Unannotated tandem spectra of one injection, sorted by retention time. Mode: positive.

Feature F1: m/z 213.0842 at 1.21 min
strong (>30%): 137.001 146.004
medium (5-30%): 95.905 97.992 98.989 106.999 107.998 116.004 137.999 165.062 176.009
weak (<5%): 125.012 135.050 147.009 166.117 172.102 188.015 194.918

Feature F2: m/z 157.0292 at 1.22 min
strong (>30%): 97.994 106.998 116.004 136.999 146.005
medium (5-30%): 48.932 92.974 107.995 115.980 116.977 117.002 125.011 125.963 129.990 137.999 141.953 147.004 148.000

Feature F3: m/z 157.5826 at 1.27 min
strong (>30%): 97.993 106.998 116.004 137.000 146.005
medium (5-30%): 99.991 105.980 107.996 108.994 113.958 117.002 138.000 138.996 147.005 147.999
weak (<5%): 106.857 129.010 137.032

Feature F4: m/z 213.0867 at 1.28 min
strong (>30%): 97.993 106.996 136.999 146.006
medium (5-30%): 103.061 116.002 116.967 125.009 125.981 137.055 137.999 140.959 147.003 173.028 176.009 177.008 193.118 193.932

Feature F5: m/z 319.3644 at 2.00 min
strong (>30%): 162.972 240.985
medium (5-30%): 126.939 163.006 163.971 170.966 175.998 180.984 195.068 239.118 239.977 241.990 242.208 249.024 259.004 263.165 277.212 300.081

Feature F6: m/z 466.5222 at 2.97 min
strong (>30%): 412.281 430.296 448.307
medium (5-30%): 185.132 212.131 227.139 230.885 295.239 319.235 337.253 338.250 352.935 390.985 413.286 431.295 445.230 449.309 450.320

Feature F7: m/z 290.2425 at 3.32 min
strong (>30%): 288.290
medium (5-30%): 132.095 158.114 160.130 162.972 175.117 187.077 197.029 212.107 213.102 220.932 221.068 235.961 243.131 258.019 273.925 284.947 287.331

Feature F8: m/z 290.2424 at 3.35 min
strong (>30%): 288.286
medium (5-30%): 95.084 119.016 134.973 136.953 140.108 146.118 165.088 171.049 172.063 180.105 192.097 205.047 236.065 240.106 244.993 252.117 271.002

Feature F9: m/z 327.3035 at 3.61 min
strong (>30%): 247.131 297.148
medium (5-30%): 123.101 145.064 160.044 168.989 179.066 225.119 229.964 251.155 265.139 285.275 287.125 287.311 298.151 300.267 307.130 325.235

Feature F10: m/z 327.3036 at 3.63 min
strong (>30%): 297.149 298.152
medium (5-30%): 52.056 101.002 109.996 125.136 145.098 157.095 212.168 232.154 233.152 234.095 245.894 247.128 249.141 250.049 304.325 325.231

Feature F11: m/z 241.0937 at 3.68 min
strong (>30%): 162.973
medium (5-30%): 141.099 149.096 152.080 152.864 163.969 164.969 165.098 178.090 180.985 181.985 206.949 212.981
weak (<5%): 98.057 116.002 143.039 198.995 206.085

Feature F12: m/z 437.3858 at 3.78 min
strong (>30%): 155.995 165.060 188.914 207.112 220.105 231.142 282.895 291.142 303.119 309.901 344.102 347.143 348.167 360.916 379.139 379.259 386.803 400.219

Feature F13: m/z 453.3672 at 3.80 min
strong (>30%): 180.077 207.104 237.131 237.993 248.131 257.112 261.136 298.928 299.895 314.201 317.252 319.904 330.016 333.133 336.902 365.958 392.234 407.063

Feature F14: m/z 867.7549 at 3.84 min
strong (>30%): 453.168
medium (5-30%): 214.984 413.933 437.196 451.246 454.168 454.236 455.173 502.828 751.865
weak (<5%): 66.038 218.914 340.898 438.196 442.208 457.073 490.192 494.957

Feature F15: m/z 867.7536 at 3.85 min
strong (>30%): 453.166 454.170
medium (5-30%): 369.389 437.187 439.159 455.163 709.013 801.823
weak (<5%): 386.814 447.943 453.240 587.359 695.246 701.536 715.311 778.888 804.118 827.905

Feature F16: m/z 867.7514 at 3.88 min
strong (>30%): 453.167 454.169
medium (5-30%): 437.192 455.167
weak (<5%): 264.963 269.119 298.924 319.923 456.164 456.729 653.794 676.968 713.513 726.311 731.129 747.898 767.755 820.753

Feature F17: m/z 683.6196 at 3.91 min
strong (>30%): 437.194 438.198
medium (5-30%): 439.198
weak (<5%): 235.077 337.125 350.895 372.808 403.822 410.858 423.416 436.399 504.821 516.146 521.163 527.135 561.786 580.801 617.977

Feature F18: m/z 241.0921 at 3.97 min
strong (>30%): 162.972 180.982
medium (5-30%): 103.978 123.084 134.977 144.993 156.080 162.116 164.970 177.072 179.189 179.229 185.126 195.101 205.056 210.107 239.115 239.158

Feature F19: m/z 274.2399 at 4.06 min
strong (>30%): 105.077 116.984 129.093 135.080 146.003 147.115 161.134 165.055 166.934 166.988 173.101 177.127 185.097 193.054 194.115 236.145 255.177 255.211

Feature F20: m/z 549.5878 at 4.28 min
strong (>30%): 209.085 379.214 397.225
medium (5-30%): 210.090 227.094 245.106 336.226 355.163 367.955 380.221 398.227 413.045 415.233 417.059 423.693 438.262 463.167 481.188

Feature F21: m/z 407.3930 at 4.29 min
strong (>30%): 215.100
medium (5-30%): 93.091 153.137 199.028 211.167 216.104 217.101 245.118 287.097 313.158 324.125 331.152 345.199 365.112 365.221 401.253 402.247 405.265

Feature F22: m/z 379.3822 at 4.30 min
strong (>30%): 171.137 209.084 227.095 284.179 293.184
medium (5-30%): 135.113 153.126 172.141 245.106 246.111 263.114 275.177 276.169 284.686 295.681 301.073 303.071 377.229

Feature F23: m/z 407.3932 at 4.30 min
strong (>30%): 215.101
medium (5-30%): 216.104 227.094 365.112 365.221 405.258
weak (<5%): 171.109 187.020 189.163 190.957 197.113 217.097 242.105 245.127 315.132 383.235 401.248 405.186

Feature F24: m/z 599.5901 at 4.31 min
strong (>30%): 215.101 407.212
medium (5-30%): 121.109 192.917 213.077 216.107 338.177 345.059 408.218 424.107 479.152
weak (<5%): 155.104 315.192 320.225 367.192 399.227 451.284 555.473

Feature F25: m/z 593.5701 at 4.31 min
strong (>30%): 209.084 227.093 379.214 397.225
medium (5-30%): 210.088 215.099 228.098 245.105 263.116 380.218 398.228 399.224 401.221 415.236 416.240 549.343 567.352 568.361

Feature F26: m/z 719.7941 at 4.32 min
strong (>30%): 209.085 227.094 379.215 397.225 549.345
medium (5-30%): 210.087 228.096 245.106 263.113 380.219 398.228 415.235 416.235 550.349 567.353 568.358
weak (<5%): 231.088 551.357

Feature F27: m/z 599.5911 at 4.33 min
strong (>30%): 215.102 407.212
medium (5-30%): 127.067 133.913 209.090 216.104 233.115 260.104 345.232 349.040 397.286 401.222 402.231 408.217 463.176 531.150 597.339 597.904

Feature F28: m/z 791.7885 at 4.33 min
strong (>30%): 215.100 599.325 600.328
medium (5-30%): 145.100 216.103 217.108 239.228 407.211 430.115 468.247 470.122 587.185 598.960 601.361 601.500 619.360 700.481 785.409

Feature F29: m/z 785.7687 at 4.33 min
strong (>30%): 215.101 216.104 593.304
medium (5-30%): 189.108 209.110 294.936 374.045 407.214 414.224 420.202 439.121 475.210 488.048 517.085 599.329 614.275 662.271 678.764

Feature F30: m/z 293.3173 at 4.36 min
strong (>30%): 209.084 215.101
medium (5-30%): 160.133 161.141 171.138 172.142 177.127 190.111 216.102 217.110 227.093 245.103 255.093 263.111 271.169 273.099 275.178 291.196

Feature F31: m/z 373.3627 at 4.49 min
strong (>30%): 174.124 193.080 209.083 214.118 214.913 215.104 227.098 233.094 275.181 287.093 288.171 293.205 305.108 306.112 309.173 333.106 371.179 371.218

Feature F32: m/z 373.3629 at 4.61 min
strong (>30%): 156.183 179.145 205.124 215.096 216.109 229.152 240.939 245.875 287.105 287.142 288.158 305.109 310.949 311.124 312.140 329.253 331.130 355.185

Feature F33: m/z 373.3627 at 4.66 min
strong (>30%): 181.084 183.066 209.085 227.100 245.115 248.140 265.111 288.104 289.981 291.196 293.117 295.127 305.103 309.106 319.982 327.149 339.965 371.160

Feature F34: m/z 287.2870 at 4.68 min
strong (>30%): 122.052 136.125 145.100 165.093 181.050 190.007 207.127 209.084 227.088 227.115 240.986 243.973 244.937 248.240 255.144 257.131 285.125 285.290

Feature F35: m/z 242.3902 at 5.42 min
strong (>30%): 162.972
medium (5-30%): 103.055 105.086 109.102 157.881 162.079 163.003 166.995 173.027 180.984 181.791 182.073 196.080 206.908 209.170 222.125 222.906 240.137

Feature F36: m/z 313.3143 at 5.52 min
strong (>30%): 149.130 154.945 164.158 167.111 199.104 214.919 231.892 235.063 255.045 255.077 259.042 265.072 269.160 270.922 274.142 281.181 311.156

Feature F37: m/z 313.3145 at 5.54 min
strong (>30%): 107.966 109.100 127.073 133.062 154.943 158.102 176.061 201.097 202.137 212.197 216.093 217.117 234.122 257.097 272.172 273.102 278.137 295.151

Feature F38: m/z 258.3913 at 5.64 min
strong (>30%): 105.069 118.927 123.079 135.938 144.160 146.032 172.092 180.988 187.151 197.024 210.110 218.149 219.094 230.251 235.199 240.270 240.952 256.257

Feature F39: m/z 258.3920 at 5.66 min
strong (>30%): 95.087 148.987 152.950 158.921 162.067 167.052 171.993 178.942 179.965 181.958 192.936 193.051 204.130 208.090 212.099 219.094 256.260 256.292

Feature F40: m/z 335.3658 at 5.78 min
strong (>30%): 247.130
medium (5-30%): 135.173 151.071 151.107 153.088 175.107 177.127 207.098 219.137 225.166 235.128 241.168 248.126 273.102 294.249 317.208 333.160 333.200

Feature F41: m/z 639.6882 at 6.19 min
strong (>30%): 221.148 226.947 319.033 323.148 331.170 344.848 361.225 385.160 411.294 424.058 532.778 546.855 554.883 592.095 602.379 612.807 629.390 637.337

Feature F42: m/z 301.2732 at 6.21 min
strong (>30%): 149.089 221.157 235.171 237.174 245.075
medium (5-30%): 91.052 141.068 160.120 161.131 172.003 199.115 205.127 207.789 223.110 239.238 255.205 262.065 276.140

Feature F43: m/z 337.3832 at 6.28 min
strong (>30%): 149.094 194.127 319.223
medium (5-30%): 167.103 169.087 184.147 195.128 222.170 249.153 251.133 257.163 263.162 294.130 296.258 314.141 335.137 335.185 335.265

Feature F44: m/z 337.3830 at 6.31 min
strong (>30%): 149.092 209.114 223.126 235.129 236.133
medium (5-30%): 148.080 150.094 157.085 165.085 193.121 194.126 195.131 206.128 220.158 249.145 277.215 285.035 294.205

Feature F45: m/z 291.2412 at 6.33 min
strong (>30%): 119.085 123.079 149.019 159.069 159.094 160.127 185.070 195.173 211.144 221.083 245.152 247.078 247.161 248.046 248.096 250.940 251.196 289.196

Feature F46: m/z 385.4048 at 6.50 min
strong (>30%): 95.082 104.057 121.098 153.093 172.113 209.107 230.129 230.885 252.026 295.165 307.216 309.232 311.247 343.094 353.294 365.212 383.156 383.221

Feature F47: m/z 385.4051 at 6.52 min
strong (>30%): 179.069 190.067 214.056 221.266 256.136 308.973 319.228 345.250 376.299 383.222
medium (5-30%): 105.066 169.100 187.012 200.062 207.115 215.176 301.146 305.120

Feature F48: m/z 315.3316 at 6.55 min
strong (>30%): 93.066 119.085 137.130 143.084 145.105 156.086 156.143 162.970 183.125 194.087 211.065 211.143 229.110 237.121 239.117 240.004 279.231 313.178

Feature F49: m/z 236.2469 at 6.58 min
strong (>30%): 105.068
medium (5-30%): 103.051 119.085 123.083 143.070 144.081 153.860 165.897 180.036 180.071 196.115 209.107 211.207 212.038 221.171 234.165

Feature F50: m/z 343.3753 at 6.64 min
strong (>30%): 341.163
medium (5-30%): 105.001 136.118 146.094 146.178 184.950 188.097 221.915 247.060 267.124 279.192 285.069 303.063 309.143 322.147 322.322 341.207 341.271

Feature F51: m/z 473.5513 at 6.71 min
strong (>30%): 147.009 161.134 193.080 233.027 237.119 243.153 279.190 280.193 282.899 287.230 301.161 391.091 392.153 398.286 427.187 451.686 471.256
medium (5-30%): 168.997

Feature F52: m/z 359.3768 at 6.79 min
strong (>30%): 231.135 272.174
medium (5-30%): 232.139 271.167 273.178 279.191 289.176 313.177
weak (<5%): 181.081 192.112 195.097 235.129 245.171 274.182 288.916 304.163 314.178 357.196

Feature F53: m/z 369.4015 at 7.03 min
strong (>30%): 155.077 191.097 199.104 204.105 205.085 209.116 213.127 245.111 256.251 270.318 315.167 323.062 325.330 332.983 338.214 353.216 353.317 367.221

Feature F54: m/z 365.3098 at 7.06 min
strong (>30%): 92.995 109.096 117.066 133.101 173.135 188.911 209.078 216.928 226.950 242.180 269.079 279.196 286.314 287.319 329.249 346.242 362.695 363.165

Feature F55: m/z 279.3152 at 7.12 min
strong (>30%): 277.176 277.216
medium (5-30%): 96.124 102.061 107.970 135.050 135.080 146.961 153.093 163.105 165.129 199.090 218.929 219.100 220.061 233.189 277.073 277.139

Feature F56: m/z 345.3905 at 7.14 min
strong (>30%): 201.165 207.138 217.186 221.116 279.190 290.151 291.179 297.180 299.675 300.036 307.136 341.212 343.221
medium (5-30%): 75.917 101.013 107.084 163.069 279.802

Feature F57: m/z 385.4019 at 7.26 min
strong (>30%): 257.148 298.191 299.196
medium (5-30%): 101.003 145.099 147.075 157.038 203.040 219.135 223.156 224.102 257.112 258.156 259.151 297.181 315.197 337.242 356.215

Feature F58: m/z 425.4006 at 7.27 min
strong (>30%): 130.991 151.059 171.078 171.120 176.075 179.039 203.131 224.812 243.144 274.176 295.176 337.227 346.202 365.198 366.194 367.170 400.167 406.301

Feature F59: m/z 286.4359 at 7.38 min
strong (>30%): 96.990 109.102 133.069 144.097 147.120 170.054 185.039 194.073 212.235 220.849 220.946 223.105 243.078 243.221 248.130 255.172 269.101 284.327

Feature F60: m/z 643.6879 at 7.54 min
strong (>30%): 341.179 342.183
medium (5-30%): 105.066 189.040 193.061 279.205 288.013 336.179 342.240 343.181 344.223 347.194 359.186 382.202 461.281 605.396 640.399 641.342

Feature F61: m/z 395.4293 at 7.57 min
strong (>30%): 133.032 169.090 173.130 195.121 231.102 235.219 239.197 241.208 242.158 271.123 281.155 298.054 317.179 337.252 337.299 348.200 375.837 393.270

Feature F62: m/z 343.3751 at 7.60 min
strong (>30%): 119.085 129.070 129.088 131.093 137.059 147.117 151.144 173.130 185.129 187.145 207.140 225.121 239.181 253.194 323.196 327.233 341.151 341.182

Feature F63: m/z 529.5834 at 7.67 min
strong (>30%): 217.117 229.120 231.138 247.126 301.179 317.176 329.205 397.282 427.283 429.259 479.311 497.326
medium (5-30%): 230.119 260.166 297.183 312.203 430.275 480.308

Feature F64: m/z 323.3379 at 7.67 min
strong (>30%): 124.034 135.078 165.085 165.123 177.124 216.190 257.185 264.716 267.164 275.202 281.186 282.197 283.141 285.172 305.249 308.274 321.119 321.239

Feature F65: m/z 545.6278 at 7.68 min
strong (>30%): 317.179 318.183 335.188
medium (5-30%): 227.157 237.106 245.152 263.103 282.130 317.361 333.186 336.195 351.121 356.244 360.206 429.298 481.258 481.346 511.373

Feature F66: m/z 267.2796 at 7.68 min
strong (>30%): 229.215
medium (5-30%): 109.100 127.147 211.204 247.222
weak (<5%): 93.959 103.077 117.089 123.115 131.106 132.102 151.142 159.136 162.891 167.039 193.193 209.196 211.089

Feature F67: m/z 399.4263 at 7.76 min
strong (>30%): 171.023 171.133 177.069 191.031 192.939 207.109 214.109 227.139 257.195 276.162 281.138 282.896 315.167 334.834 352.293 369.170 383.323 397.305

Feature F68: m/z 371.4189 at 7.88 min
strong (>30%): 131.084 143.084 157.099 213.127 307.210 325.211 369.243
medium (5-30%): 129.067 130.074 145.115 155.083 167.019 168.095 211.146 275.194 281.298 314.158 353.239

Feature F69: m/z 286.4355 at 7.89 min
strong (>30%): 101.001 117.070 119.083 129.073 130.072 131.079 144.085 157.098 212.148 231.163 267.209 267.274 270.311 284.302 284.329

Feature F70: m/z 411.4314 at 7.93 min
strong (>30%): 204.111 285.146
medium (5-30%): 167.066 203.104 213.121 215.104 221.113 233.116 244.143 245.147 273.145 286.149 299.194 325.169 350.160 365.202 393.241 394.242

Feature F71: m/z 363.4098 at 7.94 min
strong (>30%): 234.159 275.162
medium (5-30%): 150.107 161.131 233.151 235.166 249.149 251.165 259.204 263.159 276.167 279.207 286.307 322.273 324.287 347.251 361.152 361.229

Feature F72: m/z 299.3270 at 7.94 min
strong (>30%): 220.211 237.220 238.226
medium (5-30%): 109.099 121.102 122.101 135.113 139.128 157.116 164.153 169.145 172.142 197.189 210.797 220.244 255.226 256.232 297.286

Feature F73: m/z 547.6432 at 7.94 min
strong (>30%): 293.179 311.189
medium (5-30%): 294.180 297.174 312.192 329.201 330.204 545.329
weak (<5%): 217.120 247.129 251.171 262.182 271.144 293.255 445.245 493.255 521.253 545.395

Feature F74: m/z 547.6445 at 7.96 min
strong (>30%): 293.179 311.188
medium (5-30%): 294.181 295.181 312.192 329.199 545.329
weak (<5%): 99.064 131.887 167.119 181.055 275.149 288.202 290.965 292.195 313.187 321.166 545.401

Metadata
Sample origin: Cyanobacteria
Acquired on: maXis
Preparation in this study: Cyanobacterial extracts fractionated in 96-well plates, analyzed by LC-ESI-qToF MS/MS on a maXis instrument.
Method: LC-ESI-qToF MS/MS, maXis
Study: Cyanobacteria
